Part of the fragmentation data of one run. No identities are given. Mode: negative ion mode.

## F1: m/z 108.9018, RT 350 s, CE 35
53.1714; 896 / 55.4353; 852 / 58.3925; 819 / 58.7530; 764 / 59.5428; 807 / 77.5898; 979 / 80.4874; 858 / 82.1562; 1000 /
85.6638; 958

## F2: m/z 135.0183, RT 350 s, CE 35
59.0134; 827 / 61.0685; 409 / 63.0381; 412 / 64.0008; 502 / 71.0134; 744 / 72.0167; 860 / 73.0177; 544 / 92.0250; 795 /
98.0643; 432 / 99.9254; 854 / 116.0063; 582 / 117.0073; 1000 / 130.9192; 457

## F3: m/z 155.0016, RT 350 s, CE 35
59.0135; 1000 / 76.9695; 31

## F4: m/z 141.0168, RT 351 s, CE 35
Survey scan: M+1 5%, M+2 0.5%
59.0135; 1000

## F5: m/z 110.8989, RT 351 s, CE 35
50.2028; 420 / 52.8866; 415 / 56.5642; 441 / 56.6512; 467 / 58.8905; 504 / 76.5349; 544 / 78.9586; 1000 / 84.7110; 468 /
88.7816; 421 / 103.5677; 566

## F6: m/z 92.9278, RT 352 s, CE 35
52.2295; 388 / 54.5162; 460 / 59.0134; 1000 / 65.0141; 695 / 73.4952; 437

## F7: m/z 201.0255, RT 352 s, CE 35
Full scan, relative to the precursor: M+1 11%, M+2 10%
59.0135; 1000 / 114.9027; 105 / 188.8120; 124 / 198.1747; 114

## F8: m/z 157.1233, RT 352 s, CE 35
59.0135; 1000

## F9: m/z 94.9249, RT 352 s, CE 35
58.0552; 994 / 63.6783; 909 / 71.8040; 1000 / 78.0981; 966

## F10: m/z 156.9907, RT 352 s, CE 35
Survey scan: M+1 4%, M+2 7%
59.0135; 1000

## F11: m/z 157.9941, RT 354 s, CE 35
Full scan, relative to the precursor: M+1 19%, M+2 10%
59.0135; 1000 / 60.0169; 282

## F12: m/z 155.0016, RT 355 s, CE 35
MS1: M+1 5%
59.0135; 1000

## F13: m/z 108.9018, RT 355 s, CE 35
51.1226; 893 / 52.8978; 912 / 54.4852; 794 / 55.3662; 785 / 90.3295; 927 / 100.9476; 854 / 104.5873; 1000

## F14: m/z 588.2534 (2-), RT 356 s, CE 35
51.0589; 103 / 53.5393; 118 / 64.8982; 110 / 82.1066; 107 / 92.9946; 122 / 96.0087; 141 / 132.7128; 119 / 166.0618; 1000 /
226.9197; 124 / 244.8157; 125 / 296.1721; 142 / 297.1750; 123 / 314.1836; 726 / 320.3299; 122 / 337.1254; 135 / 338.1097; 237 /
343.1299; 327 / 344.1939; 187 / 355.1362; 144 / 357.1510; 128 / 369.5101; 109 / 404.6840; 106 / 539.2607; 128 / 579.2456; 580 /
579.7471; 405 / 588.2535; 480 / 598.9385; 130 / 700.2581; 129 / 764.3955; 144 / 961.0306; 119 / 1020.6704; 127 / 1171.4083; 133

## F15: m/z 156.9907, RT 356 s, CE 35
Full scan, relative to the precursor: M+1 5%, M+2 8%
59.0135; 1000

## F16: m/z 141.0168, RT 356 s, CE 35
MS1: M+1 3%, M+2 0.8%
59.0135; 1000

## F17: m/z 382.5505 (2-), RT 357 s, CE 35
78.9587; 1000 / 96.9691; 81 / 134.0468; 448 / 158.9251; 138 / 174.9794; 43 / 211.0009; 72 / 272.9569; 59 / 339.0779; 137 /
357.0884; 47 / 419.0445; 49 / 631.0544; 30 / 686.1411; 101

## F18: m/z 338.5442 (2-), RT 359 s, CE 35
78.9587; 1000 / 89.0240; 349 / 96.9692; 229 / 100.0400; 150 / 111.0196; 807 / 112.0228; 48 / 112.0399; 38 / 142.0505; 214 /
158.9249; 654 / 176.9352; 52 / 272.9565; 139 / 274.0928; 311 / 275.0970; 34 / 282.0383; 93 / 290.9668; 50 / 305.0174; 61 /
323.0283; 65 / 354.0581; 128 / 384.9844; 67 / 402.9944; 315 / 566.0672; 32

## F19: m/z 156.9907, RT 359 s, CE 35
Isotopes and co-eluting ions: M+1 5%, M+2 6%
59.0135; 1000

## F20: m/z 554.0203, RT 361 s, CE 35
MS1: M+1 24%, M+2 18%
184.0014; 1000 / 369.0015; 35 / 406.9662; 932

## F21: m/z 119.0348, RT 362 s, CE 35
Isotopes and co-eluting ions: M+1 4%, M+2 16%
59.0135; 1000

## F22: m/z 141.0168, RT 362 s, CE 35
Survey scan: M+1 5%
59.0135; 1000

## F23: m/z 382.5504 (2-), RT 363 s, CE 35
51.2388; 60 / 52.9627; 58 / 58.1092; 60 / 58.1430; 57 / 78.9587; 1000 / 96.9690; 192 / 128.6423; 64 / 134.0467; 526 /
143.1958; 56 / 158.9248; 102 / 173.5543; 81 / 211.0004; 66 / 272.6935; 78 / 272.9573; 74 / 339.0793; 110 / 357.0896; 124 /
462.7260; 73 / 598.9116; 70 / 686.1436; 74

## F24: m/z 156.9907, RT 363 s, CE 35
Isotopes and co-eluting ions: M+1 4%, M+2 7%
59.0135; 1000

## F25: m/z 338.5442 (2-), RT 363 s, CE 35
51.8596; 53 / 60.1521; 58 / 61.2051; 59 / 62.2969; 59 / 68.2709; 54 / 78.9587; 1000 / 82.0931; 53 / 82.3957; 54 /
89.0241; 323 / 96.9692; 605 / 100.0399; 143 / 107.1070; 81 / 111.0196; 738 / 114.2496; 62 / 128.0348; 106 / 132.0300; 61 /
136.5427; 55 / 140.3971; 58 / 142.0504; 206 / 146.0455; 119 / 158.9250; 676 / 166.2176; 60 / 168.9901; 180 / 173.5551; 180 /
188.2378; 55 / 268.8773; 57 / 272.9566; 149 / 274.0927; 258 / 282.0382; 100 / 290.9673; 58 / 305.0180; 55 / 354.0601; 107 /
384.9830; 74 / 402.9955; 307 / 440.4415; 58 / 617.2318; 66

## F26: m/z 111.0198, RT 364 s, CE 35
50.9894; 58 / 78.9587; 1000 / 108.9338; 64 / 111.0195; 317

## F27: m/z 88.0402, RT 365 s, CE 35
55.0153; 60 / 73.8874; 50 / 75.0500; 49 / 88.0401; 1000

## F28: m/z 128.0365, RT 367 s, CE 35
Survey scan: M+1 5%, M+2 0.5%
55.2393; 53 / 58.6825; 51 / 62.4647; 59 / 63.5316; 46 / 76.9899; 51 / 78.0982; 47 / 78.3510; 46 / 117.5880; 55 /
128.0349; 1000

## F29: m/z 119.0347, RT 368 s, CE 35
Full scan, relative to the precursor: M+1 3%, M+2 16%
59.0135; 1000

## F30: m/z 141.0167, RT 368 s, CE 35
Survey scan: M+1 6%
59.0135; 1000

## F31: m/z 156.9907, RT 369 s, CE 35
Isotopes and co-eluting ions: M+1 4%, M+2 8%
59.0135; 1000

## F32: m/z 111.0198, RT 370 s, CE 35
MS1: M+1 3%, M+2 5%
69.9742; 73 / 78.9587; 1000 / 106.0866; 63 / 111.0194; 281

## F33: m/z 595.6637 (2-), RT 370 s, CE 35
78.9587; 525 / 88.0400; 41 / 96.9692; 85 / 111.0196; 139 / 127.0510; 38 / 128.0349; 40 / 145.0614; 22 / 158.9249; 297 /
159.0773; 25 / 174.9798; 16 / 176.9355; 65 / 181.0981; 28 / 192.9904; 16 / 207.0771; 40 / 211.0011; 18 / 244.1303; 18 /
272.9568; 186 / 288.1206; 18 / 305.0176; 86 / 323.0281; 104 / 331.1620; 20 / 343.9932; 26 / 384.9839; 174 / 402.9944; 353 /
403.9977; 36 / 442.1938; 131 / 443.2010; 26 / 460.2044; 33 / 586.6570; 63 / 587.1583; 33 / 595.6629; 1000 / 603.2625; 135 /
604.2647; 36 / 788.3314; 111 / 789.3342; 39

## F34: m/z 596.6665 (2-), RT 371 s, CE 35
78.9587; 1000 / 88.0401; 76 / 96.9693; 175 / 111.0196; 222 / 127.0508; 66 / 128.0348; 51 / 145.0612; 31 / 158.9249; 556 /
176.9355; 97 / 181.0975; 42 / 207.0770; 49 / 211.0006; 35 / 272.9567; 311 / 273.9604; 49 / 305.0175; 101 / 306.0211; 44 /
323.0279; 128 / 324.0320; 40 / 343.9945; 50 / 384.9839; 235 / 385.9881; 82 / 402.9944; 503 / 403.9975; 158 / 404.9999; 36 /
442.1939; 158 / 443.1979; 88 / 547.1753; 30 / 587.1608; 104 / 587.6575; 60 / 596.6653; 610 / 603.2626; 129 / 604.2646; 136 /
605.2678; 37 / 788.3294; 64 / 789.3336; 105

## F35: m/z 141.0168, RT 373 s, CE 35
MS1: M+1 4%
59.0135; 1000

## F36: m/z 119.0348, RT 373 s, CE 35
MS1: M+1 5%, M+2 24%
59.0135; 1000

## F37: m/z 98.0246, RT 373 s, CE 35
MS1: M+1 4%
53.2053; 74 / 78.9587; 1000 / 89.6422; 90 / 98.0244; 400

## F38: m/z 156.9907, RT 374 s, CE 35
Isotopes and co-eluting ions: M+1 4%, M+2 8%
59.0135; 1000

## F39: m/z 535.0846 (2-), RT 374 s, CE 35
56.5278; 41 / 68.1683; 34 / 75.5900; 33 / 78.9587; 1000 / 90.1985; 34 / 92.9389; 35 / 96.9692; 189 / 99.6760; 33 /
107.8189; 35 / 128.0347; 142 / 134.0467; 75 / 143.0456; 106 / 153.6241; 33 / 158.9249; 162 / 173.5571; 49 / 179.0457; 36 /
210.0880; 47 / 229.0115; 51 / 254.0772; 58 / 259.0221; 114 / 272.0886; 47 / 272.4646; 36 / 272.9565; 116 / 328.0466; 40 /
339.0766; 61 / 371.0506; 83 / 389.0623; 55 / 408.0106; 225 / 426.0218; 65 / 451.0155; 54 / 525.6658; 33 / 535.0831; 228 /
662.1542; 34 / 702.2371; 38 / 798.0807; 60 / 1051.1825; 36

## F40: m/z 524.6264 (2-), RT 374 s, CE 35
78.9587; 870 / 89.0239; 56 / 96.9691; 180 / 111.0197; 273 / 127.0508; 55 / 127.0870; 46 / 128.0348; 357 / 128.0715; 182 /
134.8953; 39 / 145.0975; 40 / 158.9249; 509 / 171.0769; 127 / 172.0606; 40 / 176.9354; 97 / 189.0877; 799 / 236.0714; 41 /
256.1289; 41 / 272.9568; 277 / 290.9670; 40 / 300.1196; 238 / 301.1218; 62 / 305.0179; 131 / 323.0286; 161 / 384.9833; 274 /
402.9945; 1000 / 403.0236; 62 / 403.9967; 96 / 461.1877; 130 / 515.6209; 190 / 516.1215; 119 / 524.6257; 981 / 628.2475; 73 /
632.2545; 36 / 646.2575; 286 / 647.2621; 67 / 860.1651; 64

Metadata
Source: Vibrio cholerae
Mass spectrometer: Thermo Fusion Orbitrap
Study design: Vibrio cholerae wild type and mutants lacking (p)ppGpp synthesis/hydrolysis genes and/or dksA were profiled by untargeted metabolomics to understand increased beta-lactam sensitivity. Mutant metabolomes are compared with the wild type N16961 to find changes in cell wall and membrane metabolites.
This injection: method: hilic neg; material: bacterial cells; strain: N16961 background; sample source: Bacterial origin; factor: mutanat
Study: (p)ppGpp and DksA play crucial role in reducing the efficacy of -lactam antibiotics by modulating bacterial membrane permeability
